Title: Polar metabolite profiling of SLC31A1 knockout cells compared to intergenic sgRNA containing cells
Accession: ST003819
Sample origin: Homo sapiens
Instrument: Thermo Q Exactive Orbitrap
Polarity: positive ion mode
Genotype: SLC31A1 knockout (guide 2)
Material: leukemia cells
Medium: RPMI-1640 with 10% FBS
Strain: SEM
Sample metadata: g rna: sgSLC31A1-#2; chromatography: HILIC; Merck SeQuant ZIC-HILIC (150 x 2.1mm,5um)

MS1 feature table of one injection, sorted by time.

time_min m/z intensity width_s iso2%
11.02 406.097 2.1e5 15 -
11.02 212.015 1.8e5 24 -
11.02 205.154 1.0e5 14 -
11.02 184.007 1.0e5 16 -
11.04 212.106 5.6e5 53 -
11.04 428.036 5.5e5 24 -
11.04 240.142 3.9e5 199 -
11.04 551.952 2.8e5 17 -
11.04 212.109 1.9e5 76 -
11.04 767.082 1.7e5 20 -
11.04 318.093 1.4e5 10 -
11.04 589.951 1.2e5 15 -
11.06 194.085 1.1e6 527 -
11.06 705.938 1.1e6 30 -
11.06 329.097 3.4e5 12 -
11.06 426.047 1.6e5 19 -
11.06 546.998 1.5e5 13 -
11.06 212.078 9.8e4 47 -
11.08 823.761 3.6e5 27 -
11.08 712.077 2.6e5 16 -
11.08 273.037 2.2e5 14 -
11.08 830.589 1.7e5 27 -
11.08 529.989 1.5e5 10 -
11.08 205.082 1.5e5 15 -
11.08 823.259 1.5e5 33 -
11.08 246.109 1.4e5 30 -
11.08 206.114 1.1e5 19 -
11.08 307.077 1.1e5 21 -
11.10 212.087 5.2e5 103 -
11.10 243.061 1.7e5 12 -
11.10 330.102 1.5e5 14 -
11.10 312.092 1.2e5 34 -
11.10 203.055 1.1e5 23 -
11.12 249.060 6.2e5 12 -
11.12 712.292 2.0e5 12 -
11.12 271.042 1.9e5 12 -
11.14 766.852 2.3e5 12 -
11.14 231.050 1.8e5 12 -
11.14 250.032 1.1e5 8 -
11.14 241.032 9.9e4 13 -
